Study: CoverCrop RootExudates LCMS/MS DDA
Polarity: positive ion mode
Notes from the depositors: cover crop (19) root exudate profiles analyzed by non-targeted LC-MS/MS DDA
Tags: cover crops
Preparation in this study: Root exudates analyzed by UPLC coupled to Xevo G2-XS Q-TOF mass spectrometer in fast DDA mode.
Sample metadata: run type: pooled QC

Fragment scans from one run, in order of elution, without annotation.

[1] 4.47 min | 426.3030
mz_array = { 95.0498, 98.0983, 101.0665, 112.1091, 114.0919, 196.1331, 211.0728, 213.1927, 213.2056, 214.1470, 227.1814, 233.0559, 241.1929, 255.1346, 265.1533, 279.2138, 281.0490, 295.2066, 364.1892, 366.1700, 408.3011, 409.2888 };
intensity_array = { 13, 12, 16, 29, 100, 15, 12, 55, 30, 13, 17, 13, 32, 14, 12, 11, 13, 11, 14, 14, 14, 12 };

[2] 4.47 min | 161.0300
mz_array = { 77.0392, 78.0437, 79.0542, 91.0537, 103.0636, 105.0324, 105.0405, 105.0686, 105.0791, 106.0348, 106.0686, 113.0681, 115.0519, 118.0445, 118.0645, 121.0668, 130.0621, 131.0481, 132.0564, 133.1003, 134.0965, 145.0643 };
intensity_array = { 39, 6, 6, 10, 10, 100, 29, 15, 9, 14, 7, 11, 16, 7, 7, 7, 7, 14, 8, 11, 11, 6 };

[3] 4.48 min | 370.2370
mz_array = { 83.0538, 98.0987, 112.1136, 166.1266, 167.1028, 182.1560, 184.1336, 202.1415, 210.1480, 228.1592, 244.1601, 266.2191, 267.2219, 284.2224, 285.2304, 288.1013, 288.1621, 289.1631, 310.2389, 311.1823, 311.2439, 370.2373 };
intensity_array = { 14, 13, 9, 17, 10, 11, 100, 17, 22, 28, 9, 25, 9, 79, 22, 10, 18, 11, 84, 12, 12, 32 };

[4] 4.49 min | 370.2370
mz_array = { 112.1048, 112.1128, 139.0858, 166.1188, 166.1284, 184.1299, 184.1401, 202.1408, 202.1481, 210.1442, 210.1563, 228.1613, 266.2065, 273.1489, 284.2209, 285.2250, 288.1591, 292.2267, 310.1749, 310.2290, 310.2452, 370.2397 };
intensity_array = { 12, 47, 11, 14, 12, 54, 50, 41, 17, 27, 20, 32, 12, 11, 96, 18, 45, 18, 15, 32, 100, 12 };

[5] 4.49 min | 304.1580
mz_array = { 81.0499, 120.0825, 123.0819, 131.0852, 131.0907, 132.0862, 135.0906, 140.0495, 159.0806, 159.0921, 163.0723, 169.0700, 177.1447, 188.1001, 199.1491, 205.1356, 206.1163, 223.1467, 258.1933, 263.0891, 286.1640, 287.1703 };
intensity_array = { 17, 43, 21, 18, 20, 21, 20, 13, 41, 15, 18, 12, 17, 13, 12, 100, 42, 14, 12, 12, 12, 13 };

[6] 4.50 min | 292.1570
mz_array = { 98.0954, 110.0740, 111.0480, 112.1145, 118.0437, 121.0792, 135.0560, 147.0830, 149.0974, 151.0840, 164.1064, 165.1407, 165.1523, 175.0752, 192.1369, 193.0414, 193.1324, 195.1087, 204.1726, 210.1625, 211.0643, 249.1888 };
intensity_array = { 24, 22, 29, 54, 56, 25, 21, 26, 95, 20, 61, 30, 27, 100, 19, 23, 53, 25, 39, 69, 38, 20 };

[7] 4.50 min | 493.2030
mz_array = { 112.1163, 259.1156, 262.0994, 295.2930, 318.0910, 322.1969, 326.9543, 330.1761, 351.1770, 364.1553, 365.2203, 375.1674, 376.2334, 386.6746, 402.1843, 418.2900, 427.3454, 435.2173, 449.2771, 469.1173, 476.2040, 476.2385 };
intensity_array = { 74, 51, 59, 85, 99, 56, 71, 59, 50, 54, 50, 59, 59, 79, 51, 66, 51, 76, 56, 75, 100, 84 };

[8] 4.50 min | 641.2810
mz_array = { 144.1034, 241.1599, 331.1952, 360.1575, 390.1889, 398.1548, 404.7293, 415.2104, 435.1240, 439.6937, 454.2854, 465.2525, 499.2659, 500.7710, 513.2507, 526.0772, 533.2349, 544.0532, 568.3586, 593.3937, 599.3141, 623.2370 };
intensity_array = { 40, 73, 49, 55, 55, 45, 51, 100, 49, 60, 42, 53, 85, 44, 64, 49, 49, 42, 67, 51, 68, 56 };

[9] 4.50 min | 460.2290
mz_array = { 83.0678, 109.0283, 127.0387, 134.0413, 134.0488, 145.0498, 156.1002, 156.1091, 171.0715, 174.1497, 187.0601, 216.1243, 216.1375, 242.0712, 258.1282, 269.1006, 289.1292, 299.0567, 342.1584, 360.1634, 360.1764, 460.2306 };
intensity_array = { 14, 19, 27, 18, 16, 19, 17, 52, 13, 21, 12, 100, 18, 19, 26, 12, 12, 20, 49, 27, 24, 36 };

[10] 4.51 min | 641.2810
mz_array = { 140.0301, 162.0928, 191.0522, 207.0918, 241.1930, 250.0983, 274.1880, 285.0880, 305.1949, 346.0739, 416.1495, 436.1192, 441.1332, 454.7139, 476.1195, 477.6870, 479.2207, 487.7148, 502.2690, 623.1060, 625.1894, 628.3246 };
intensity_array = { 76, 69, 53, 100, 55, 65, 86, 84, 63, 53, 55, 59, 76, 59, 67, 80, 57, 59, 57, 71, 82, 73 };

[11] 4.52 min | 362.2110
mz_array = { 99.1010, 112.1158, 114.0973, 149.0211, 149.0296, 161.1463, 171.0069, 199.0867, 207.0612, 207.0700, 216.0467, 229.0515, 229.1678, 232.0646, 236.1454, 249.1246, 252.1310, 262.1444, 263.1141, 280.1540, 282.1873, 317.2210 };
intensity_array = { 11, 11, 16, 40, 23, 13, 22, 11, 30, 33, 14, 15, 14, 12, 17, 14, 12, 21, 11, 100, 11, 13 };

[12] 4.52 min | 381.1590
mz_array = { 99.0496, 112.1135, 139.0854, 162.1318, 166.1161, 202.2428, 205.0860, 205.1032, 207.1166, 219.1152, 223.0973, 243.1194, 252.0141, 275.1269, 318.1923, 319.1578, 319.2397, 351.2425, 363.1382, 363.1684, 363.1835, 364.2429 };
intensity_array = { 31, 100, 31, 34, 30, 30, 30, 32, 33, 44, 30, 50, 43, 39, 87, 46, 36, 31, 35, 53, 48, 40 };

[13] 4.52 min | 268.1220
mz_array = { 77.0414, 97.1004, 98.0992, 107.0871, 112.1139, 121.0288, 124.1167, 129.0512, 152.1068, 163.0126, 168.0396, 169.1368, 170.1118, 181.0700, 187.0527, 187.1445, 187.1518, 207.1880, 225.0600, 253.1485, 253.1609, 260.0930 };
intensity_array = { 29, 30, 44, 37, 78, 34, 73, 27, 70, 31, 31, 49, 30, 48, 57, 40, 100, 63, 30, 46, 31, 57 };

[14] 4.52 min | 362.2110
mz_array = { 83.0869, 98.0835, 109.1039, 114.0853, 117.0657, 120.0895, 136.0848, 137.0277, 149.0246, 174.1157, 193.0924, 207.0630, 207.0763, 216.1015, 229.0503, 262.1373, 280.1493, 280.1606, 281.1499, 291.1555, 302.2069, 362.2124 };
intensity_array = { 14, 27, 15, 13, 15, 19, 15, 23, 100, 15, 16, 55, 30, 14, 18, 21, 77, 86, 13, 18, 15, 47 };

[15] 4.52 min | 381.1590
mz_array = { 98.0733, 100.1190, 112.1156, 115.0557, 124.0909, 154.1205, 173.1008, 176.0712, 197.9664, 201.1415, 208.1420, 222.1503, 236.2108, 244.1342, 249.1352, 264.1610, 267.0804, 281.1065, 300.1251, 309.1803, 319.2416, 340.0745 };
intensity_array = { 48, 49, 100, 46, 45, 70, 45, 42, 61, 46, 59, 62, 46, 50, 41, 45, 48, 75, 51, 58, 59, 50 };

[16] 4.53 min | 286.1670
mz_array = { 55.0556, 72.0443, 79.0559, 90.0553, 112.1108, 112.1192, 133.0812, 133.1105, 172.1344, 190.0734, 205.0986, 205.1292, 205.1412, 215.1262, 215.1360, 269.1656, 271.0584 };
intensity_array = { 4, 5, 3, 4, 11, 3, 6, 6, 23, 57, 100, 10, 21, 16, 3, 3, 3 };

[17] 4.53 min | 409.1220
mz_array = { 100.1112, 107.0702, 112.1099, 142.1299, 156.1052, 193.0656, 196.1613, 220.1428, 235.1429, 246.1598, 259.2841, 265.1610, 267.1512, 271.8980, 290.1447, 331.1518, 348.1754, 364.2751, 391.2018, 391.2838, 392.2115, 392.2378 };
intensity_array = { 77, 75, 61, 55, 63, 52, 52, 73, 64, 53, 83, 66, 59, 81, 53, 58, 100, 91, 61, 66, 81, 75 };

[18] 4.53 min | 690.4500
mz_array = { 89.0572, 100.1118, 100.1192, 133.0872, 151.1059, 177.1078, 327.1989, 345.1602, 370.0631, 456.1486, 457.1163, 488.2171, 500.1706, 505.1997, 519.3792, 561.2469, 591.3734, 629.3177, 636.5612, 640.3655, 675.3864, 690.4564 };
intensity_array = { 22, 51, 26, 38, 33, 23, 13, 14, 16, 17, 12, 12, 23, 12, 12, 14, 15, 28, 14, 15, 14, 100 };

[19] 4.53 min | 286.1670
mz_array = { 72.0457, 90.0574, 91.0537, 104.0544, 105.0370, 112.1170, 155.0489, 157.0941, 172.1319, 172.1397, 190.0717, 204.1194, 205.0992, 205.1120, 205.1324, 205.1443, 215.1237 };
intensity_array = { 5, 3, 4, 4, 3, 7, 3, 4, 6, 3, 31, 4, 100, 15, 22, 4, 6 };

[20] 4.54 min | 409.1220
mz_array = { 112.1067, 112.1138, 115.0565, 120.0786, 120.0900, 126.0634, 137.0976, 153.0890, 165.0963, 189.0974, 191.0973, 205.1402, 207.0612, 214.1440, 218.0508, 225.1714, 227.1767, 230.1538, 239.2068, 248.9559, 267.1317, 324.1873 };
intensity_array = { 58, 100, 31, 26, 35, 38, 44, 33, 54, 28, 27, 28, 47, 39, 33, 29, 32, 40, 30, 42, 33, 48 };

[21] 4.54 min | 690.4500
mz_array = { 89.0546, 100.1112, 101.1172, 133.0835, 133.0913, 221.1458, 255.1453, 265.1678, 379.2259, 402.0215, 416.1955, 475.3551, 573.2097, 591.3571, 592.2147, 612.2673, 615.1888, 633.2335, 649.9835, 673.8519, 681.3392, 690.4444 };
intensity_array = { 15, 100, 34, 16, 33, 23, 13, 17, 15, 16, 24, 16, 15, 12, 13, 14, 14, 16, 14, 15, 12, 36 };

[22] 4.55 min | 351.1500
mz_array = { 81.0739, 112.1123, 114.0887, 123.0845, 137.0340, 157.1070, 207.0788, 224.1363, 230.0985, 232.2118, 234.1045, 234.1159, 235.1243, 269.1449, 270.1895, 277.1067, 311.1855, 315.1566, 316.1592, 333.1595, 333.1802, 334.1713 };
intensity_array = { 25, 30, 17, 16, 15, 15, 20, 15, 17, 15, 15, 15, 19, 19, 19, 29, 100, 21, 15, 38, 52, 14 };

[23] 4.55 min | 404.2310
mz_array = { 112.1145, 127.0436, 146.1032, 149.0277, 162.0948, 172.1274, 172.1355, 173.0984, 187.0593, 187.0681, 205.0688, 261.1708, 269.1802, 280.1527, 290.2223, 304.1621, 316.1711, 317.1748, 333.1883, 361.2488, 374.1775, 402.2435 };
intensity_array = { 100, 32, 11, 14, 12, 19, 24, 11, 23, 14, 12, 20, 12, 17, 11, 24, 41, 12, 17, 12, 13, 12 };

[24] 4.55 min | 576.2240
mz_array = { 70.0669, 100.1135, 139.0353, 139.0449, 165.0165, 165.0256, 179.0354, 311.1970, 315.0882, 316.0916, 414.1998 };
intensity_array = { 3, 17, 8, 3, 16, 16, 4, 3, 100, 11, 5 };

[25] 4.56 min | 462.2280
mz_array = { 84.0498, 98.0983, 112.1122, 133.0914, 139.0771, 149.0952, 166.1305, 181.0436, 262.1565, 303.1663, 305.1088, 314.1328, 318.2161, 319.1461, 333.2642, 343.1857, 347.1723, 377.2960, 392.2253, 416.2313, 445.2143, 445.2423 };
intensity_array = { 38, 52, 100, 78, 38, 48, 91, 69, 91, 44, 37, 40, 57, 53, 41, 98, 41, 40, 41, 71, 44, 61 };

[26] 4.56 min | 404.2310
mz_array = { 109.0239, 112.1130, 114.0890, 127.0412, 145.0573, 158.1098, 165.0715, 172.1358, 173.1347, 176.0880, 187.0621, 197.1264, 205.0660, 216.0886, 234.1076, 298.1691, 316.1803, 359.2405, 372.2318, 386.2230, 386.2796, 393.2045 };
intensity_array = { 8, 100, 10, 8, 16, 9, 6, 42, 8, 9, 11, 7, 7, 9, 12, 10, 28, 7, 6, 6, 14, 8 };

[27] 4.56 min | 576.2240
mz_array = { 100.1141, 121.0686, 139.0377, 145.1113, 165.0219, 166.0207, 179.0489, 315.0862, 316.0942, 451.8931, 576.2202 };
intensity_array = { 11, 5, 8, 4, 20, 4, 3, 100, 9, 4, 5 };

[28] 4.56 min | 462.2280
mz_array = { 112.1100, 130.0426, 144.0938, 144.1021, 148.0844, 179.0532, 192.1553, 208.0627, 210.1561, 223.1444, 230.1403, 252.1328, 259.1231, 293.2196, 311.2339, 320.7857, 327.1498, 380.2278, 381.1852, 405.2149, 418.2406, 419.1326 };
intensity_array = { 58, 40, 38, 47, 51, 36, 39, 52, 55, 52, 40, 34, 45, 35, 35, 59, 46, 45, 36, 100, 40, 36 };

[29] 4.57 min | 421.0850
mz_array = { 111.0574, 112.1144, 149.0995, 176.0794, 206.0935, 215.0507, 241.2686, 263.1083, 264.0718, 278.2156, 305.0916, 305.1065, 317.2729, 321.1784, 321.2626, 322.2464, 323.1260, 323.2098, 323.2726, 376.2153, 377.2270, 403.2334 };
intensity_array = { 15, 22, 12, 12, 11, 43, 53, 16, 42, 13, 34, 100, 11, 12, 14, 18, 14, 12, 12, 11, 14, 12 };

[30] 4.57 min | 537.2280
mz_array = { 155.0945, 203.1498, 205.0445, 214.9005, 242.0185, 259.1247, 267.0729, 271.1538, 285.1693, 287.0650, 297.1704, 363.0679, 373.2326, 385.1723, 421.0950, 438.0171, 459.2427, 474.2552, 479.2480, 498.2457, 519.2568, 522.8673 };
intensity_array = { 58, 53, 61, 54, 58, 51, 82, 77, 63, 100, 58, 54, 47, 49, 88, 49, 53, 63, 68, 70, 93, 49 };

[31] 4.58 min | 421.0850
mz_array = { 119.0909, 147.1215, 149.0244, 151.1231, 187.1390, 207.0699, 213.0937, 215.0458, 241.2643, 254.2200, 277.0750, 288.7615, 305.0989, 306.1152, 322.1251, 322.2621, 332.1894, 363.0647, 376.2191, 381.1387, 381.1623, 398.3358 };
intensity_array = { 22, 12, 21, 14, 16, 32, 18, 12, 14, 12, 12, 15, 100, 18, 20, 16, 16, 27, 19, 13, 12, 12 };

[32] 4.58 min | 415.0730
mz_array = { 97.0306, 99.0459, 112.1099, 131.0479, 149.0183, 149.0273, 161.0869, 163.0930, 167.0388, 177.0952, 184.1338, 252.1414, 258.1607, 287.0786, 300.0209, 334.1169, 344.2401, 370.1928, 373.6806, 397.2007, 398.2266, 398.2430 };
intensity_array = { 46, 17, 52, 15, 63, 100, 37, 17, 20, 15, 15, 21, 26, 15, 18, 17, 24, 18, 16, 16, 25, 15 };

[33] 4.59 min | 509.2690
mz_array = { 112.1114, 139.0766, 163.1303, 182.0889, 193.0602, 235.1057, 249.1162, 259.2264, 266.1642, 295.1269, 320.2001, 326.2137, 331.1297, 347.2476, 404.1109, 411.2608, 457.4256, 465.2490, 491.2568, 492.2252, 492.2841, 492.6626 };
intensity_array = { 93, 50, 38, 81, 37, 45, 45, 38, 45, 40, 51, 51, 31, 38, 29, 42, 33, 47, 51, 35, 100, 38 };

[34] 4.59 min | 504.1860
mz_array = { 77.0472, 97.0289, 112.1131, 133.0831, 161.0838, 174.1529, 199.0638, 205.1497, 227.0899, 236.0496, 236.0625, 240.1941, 301.0855, 326.0485, 343.1925, 359.1646, 368.2552, 407.1917, 443.2023, 444.2767, 458.2290, 458.2560 };
intensity_array = { 10, 100, 6, 6, 9, 8, 6, 9, 9, 9, 18, 8, 6, 7, 6, 6, 6, 8, 8, 7, 9, 7 };

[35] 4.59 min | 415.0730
mz_array = { 97.0290, 100.1138, 114.0886, 116.1063, 149.0198, 149.0267, 149.1157, 155.1106, 179.0370, 183.1115, 203.0311, 229.0063, 231.1043, 247.1489, 286.1466, 289.0708, 316.0944, 344.1373, 356.0867, 370.1442, 397.2546, 415.0769 };
intensity_array = { 25, 19, 22, 24, 100, 68, 20, 16, 35, 17, 15, 23, 26, 21, 24, 77, 17, 21, 21, 16, 17, 28 };

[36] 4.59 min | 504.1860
mz_array = { 89.0595, 97.0271, 97.0367, 122.0225, 122.0287, 133.0878, 162.0957, 183.0030, 225.0978, 236.0524, 240.1915, 242.0946, 243.0639, 254.0611, 343.0886, 404.2466, 418.1448, 444.1375, 464.1978, 468.3322, 487.1779, 487.3103 };
intensity_array = { 17, 100, 22, 13, 14, 29, 13, 13, 18, 65, 18, 11, 13, 15, 16, 12, 20, 16, 13, 11, 15, 24 };

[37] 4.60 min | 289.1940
mz_array = { 98.0314, 98.1014, 110.0622, 110.1010, 111.0690, 112.1083, 114.0960, 121.0340, 126.1291, 149.1097, 156.1422, 157.1236, 159.0912, 159.1172, 161.1056, 190.1221, 191.1230, 192.1381, 201.1528, 208.1320, 243.0926, 254.0946 };
intensity_array = { 9, 13, 100, 27, 14, 23, 24, 13, 17, 16, 23, 22, 9, 9, 9, 44, 10, 17, 9, 37, 11, 11 };

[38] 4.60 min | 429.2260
mz_array = { 81.0689, 108.0816, 137.0636, 151.0352, 151.0421, 151.0544, 167.0470, 174.1618, 190.1213, 190.1286, 201.1032, 211.1635, 219.1212, 226.1383, 239.1647, 244.1541, 306.1733, 331.0862, 348.1807, 386.2771, 411.2283, 412.2514 };
intensity_array = { 21, 44, 13, 28, 100, 15, 12, 21, 73, 21, 16, 20, 11, 12, 12, 43, 12, 12, 11, 15, 17, 23 };

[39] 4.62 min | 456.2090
mz_array = { 69.0745, 70.0738, 86.1000, 103.0417, 104.1067, 104.1115, 112.1092, 116.0685, 171.1292, 184.0723, 184.0817, 198.1571, 229.0307, 241.2020, 264.1764, 296.1556, 299.1799, 397.1254, 403.1891, 415.0446, 438.2255, 456.2140 };
intensity_array = { 5, 6, 9, 6, 29, 8, 8, 6, 4, 100, 26, 6, 5, 6, 5, 6, 5, 8, 5, 5, 6, 9 };

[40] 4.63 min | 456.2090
mz_array = { 87.0477, 89.0616, 97.0662, 104.1043, 104.1106, 112.1109, 112.1213, 125.0621, 133.0842, 158.1215, 184.0731, 184.0870, 185.0765, 207.1559, 210.1188, 212.0663, 241.1252, 249.1955, 293.1186, 368.2690, 438.2312, 456.2092 };
intensity_array = { 9, 20, 7, 20, 34, 11, 9, 8, 10, 7, 100, 21, 14, 8, 8, 8, 7, 8, 6, 10, 6, 9 };

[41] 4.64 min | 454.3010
mz_array = { 114.0983, 149.0206, 184.0725, 196.1388, 214.1396, 214.1498, 241.1913, 242.1954, 242.2045, 281.1054, 436.2621, 437.1884 };
intensity_array = { 5, 6, 3, 5, 4, 9, 100, 9, 4, 4, 5, 4 };

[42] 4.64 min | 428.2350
mz_array = { 84.0786, 91.0624, 112.1099, 112.1166, 144.0678, 155.0512, 179.0348, 184.1285, 184.1396, 185.1316, 207.0692, 213.0835, 217.1208, 262.0537, 306.0262, 328.1851, 329.1027, 346.1940, 383.1025, 387.0956, 393.2576, 410.2893 };
intensity_array = { 11, 20, 30, 12, 19, 17, 100, 34, 90, 16, 24, 13, 11, 12, 11, 52, 32, 12, 15, 12, 12, 12 };

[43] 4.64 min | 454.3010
mz_array = { 196.1382, 214.1434, 214.1548, 219.0903, 241.1918, 242.1967 };
intensity_array = { 7, 10, 4, 4, 100, 8 };

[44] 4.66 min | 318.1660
mz_array = { 58.0440, 80.0546, 83.0642, 92.0616, 102.0681, 102.0785, 105.0766, 121.0299, 149.1144, 150.1298, 173.0866, 192.0651, 210.0568, 218.0905, 219.1083, 231.2090, 237.0932, 237.1283, 255.2010, 274.1637, 295.1297, 300.1922 };
intensity_array = { 23, 22, 42, 34, 38, 42, 23, 34, 27, 27, 56, 28, 26, 30, 25, 34, 27, 100, 32, 28, 30, 95 };

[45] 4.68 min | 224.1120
mz_array = { 71.0473, 93.0363, 94.0623, 97.9693, 97.9739, 105.0024, 106.0766, 122.0010, 123.0783, 131.0752, 141.0276, 142.0635, 144.0868, 146.0988, 152.0705, 181.0319, 182.0835, 182.1032, 196.1125, 197.1155, 207.0963, 222.1358 };
intensity_array = { 13, 19, 29, 48, 93, 14, 15, 25, 14, 42, 24, 19, 17, 29, 19, 14, 20, 14, 100, 44, 21, 17 };

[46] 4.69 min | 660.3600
mz_array = { 183.0294, 292.1662, 331.1195, 335.1486, 384.0833, 393.7051, 420.2274, 449.2108, 471.2181, 522.1315, 525.3136, 540.6699, 596.2855, 599.8349, 601.6690, 609.2840, 615.1504, 617.2328, 628.2753, 641.6450, 642.3145, 644.2488 };
intensity_array = { 91, 44, 44, 51, 41, 54, 47, 57, 41, 62, 49, 41, 49, 41, 99, 41, 43, 100, 60, 62, 57, 53 };

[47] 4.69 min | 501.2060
mz_array = { 112.1128, 113.0616, 127.0823, 133.0830, 156.1023, 280.9969, 322.1027, 344.0726, 383.1895, 395.2411, 401.1971, 410.1888, 414.1849, 419.0214, 419.1946, 420.2629, 439.1677, 442.3604, 458.2156, 462.7758, 483.2041, 483.2457 };
intensity_array = { 31, 58, 43, 39, 29, 33, 34, 35, 36, 48, 60, 29, 29, 28, 62, 32, 100, 29, 38, 28, 30, 36 };

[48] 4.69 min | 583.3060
mz_array = { 100.1086, 101.9883, 112.1144, 210.1291, 269.0727, 277.1339, 297.1316, 305.0887, 305.1006, 345.7158, 353.1783, 377.2910, 387.1674, 414.1942, 417.1021, 469.6900, 486.1982, 505.2259, 508.2666, 524.2657, 540.2406, 566.2208 };
intensity_array = { 47, 36, 60, 34, 42, 42, 38, 37, 100, 36, 53, 49, 40, 36, 46, 36, 52, 61, 52, 45, 42, 42 };

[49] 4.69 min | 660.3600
mz_array = { 121.0654, 128.0894, 182.0302, 182.0473, 207.0784, 370.2278, 450.1579, 461.1526, 490.3621, 505.2279, 508.2128, 531.2593, 550.2557, 553.0615, 565.2576, 584.5997, 600.3299, 612.5570, 624.2643, 642.2634, 643.2109, 651.7966 };
intensity_array = { 47, 55, 91, 64, 60, 67, 60, 52, 60, 81, 52, 95, 56, 56, 91, 52, 57, 100, 49, 55, 55, 56 };

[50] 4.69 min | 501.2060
mz_array = { 86.1023, 112.1152, 114.1011, 133.0843, 149.0261, 180.0686, 243.0231, 244.1563, 256.1874, 287.1405, 311.1789, 328.1848, 339.1020, 339.2039, 340.2042, 390.2698, 408.1026, 413.2337, 455.2810, 483.2927, 484.1776, 496.9001 };
intensity_array = { 48, 100, 89, 51, 65, 100, 48, 52, 66, 55, 48, 62, 46, 59, 79, 46, 49, 89, 66, 66, 49, 48 };

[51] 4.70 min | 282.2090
mz_array = { 83.0854, 112.1118, 112.1179, 113.1172, 200.0715, 201.0807 };
intensity_array = { 6, 36, 11, 4, 100, 14 };

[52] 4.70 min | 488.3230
mz_array = { 98.1010, 135.0825, 233.0630, 246.1379, 266.1385, 327.0680, 347.2433, 348.8744, 349.0623, 359.7426, 360.1839, 371.2365, 380.1299, 388.2542, 389.2305, 389.2490, 389.2803, 390.1167, 406.2681, 407.2746, 470.2647, 471.2093 };
intensity_array = { 10, 11, 9, 13, 10, 10, 13, 14, 12, 13, 11, 9, 11, 19, 18, 16, 11, 9, 100, 14, 20, 11 };

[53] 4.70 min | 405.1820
mz_array = { 112.1114, 123.0931, 133.1064, 182.1607, 189.0358, 207.0685, 229.0494, 235.1010, 269.2055, 277.2038, 281.1730, 289.1253, 289.1741, 306.1655, 306.1793, 333.1870, 347.2026, 365.1824, 365.1976, 388.2419, 388.2579, 388.3009 };
intensity_array = { 59, 36, 34, 50, 39, 58, 55, 47, 32, 35, 41, 37, 37, 35, 59, 41, 55, 49, 100, 42, 36, 35 };

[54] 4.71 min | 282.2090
mz_array = { 112.1133, 200.0708, 201.0762 };
intensity_array = { 27, 100, 15 };

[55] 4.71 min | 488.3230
mz_array = { 71.0522, 112.1142, 145.1045, 172.0963, 277.1761, 328.0944, 349.0726, 361.0705, 388.2603, 389.1978, 389.2442, 390.2581, 403.7179, 406.2754, 407.1508, 407.1776, 419.0210, 428.2821, 442.2424, 470.3485, 471.2306, 488.3192 };
intensity_array = { 11, 9, 10, 9, 12, 10, 16, 9, 14, 10, 29, 10, 12, 100, 13, 13, 10, 10, 22, 12, 11, 26 };

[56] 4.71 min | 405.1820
mz_array = { 97.0294, 112.1105, 112.1167, 127.0392, 149.0329, 208.1872, 242.2065, 244.1525, 252.1582, 255.0881, 265.0869, 289.1318, 306.0733, 317.1898, 323.1363, 323.1632, 347.2026, 365.1797, 365.1981, 388.2209, 388.2629, 405.1770 };
intensity_array = { 16, 35, 24, 16, 18, 17, 21, 16, 16, 14, 20, 17, 17, 16, 14, 17, 42, 41, 100, 20, 40, 25 };

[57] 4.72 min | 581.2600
mz_array = { 129.0718, 176.1228, 184.0705, 191.0919, 220.1030, 241.2003, 243.1120, 304.1357, 305.1160, 309.1675, 312.2261, 315.0878, 323.2453, 371.1742, 387.1969, 393.2168, 421.2102, 523.2642, 523.2827, 527.2603, 564.3387, 574.1752 };
intensity_array = { 16, 33, 29, 21, 33, 15, 17, 17, 29, 22, 21, 100, 29, 24, 18, 31, 18, 19, 16, 17, 26, 17 };

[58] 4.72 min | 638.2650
mz_array = { 135.0845, 175.1127, 189.0972, 211.1159, 215.1165, 229.1242, 247.1331, 247.1426, 248.1461, 265.1389, 321.0882, 392.1817, 409.1894, 410.1812, 436.1868, 437.1788, 438.1293, 444.7513, 447.9379, 454.2555, 476.2514, 476.7224 };
intensity_array = { 7, 8, 11, 8, 8, 15, 100, 54, 16, 8, 9, 11, 31, 7, 12, 7, 7, 7, 7, 10, 10, 7 };

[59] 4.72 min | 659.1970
mz_array = { 174.1495, 261.1458, 303.1731, 321.0683, 343.1764, 365.1937, 371.1697, 385.1053, 468.1854, 481.1751, 548.2764, 551.8000, 556.7316, 560.3514, 585.1978, 605.2626, 610.2682, 616.3007, 619.1956, 623.2483, 634.6649, 641.2599 };
intensity_array = { 65, 52, 100, 98, 58, 47, 73, 87, 62, 55, 68, 53, 50, 57, 47, 60, 48, 43, 70, 43, 75, 47 };

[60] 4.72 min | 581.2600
mz_array = { 214.1501, 237.0475, 299.1762, 305.1053, 315.0733, 315.0920, 322.2014, 336.1829, 343.0880, 370.1219, 390.1113, 392.2464, 419.1654, 483.2413, 486.1600, 502.3118, 522.1996, 523.2936, 525.1003, 543.1956, 562.3129, 564.3369 };
intensity_array = { 13, 13, 15, 25, 20, 100, 13, 19, 15, 16, 13, 15, 20, 25, 13, 17, 14, 25, 18, 15, 24, 31 };
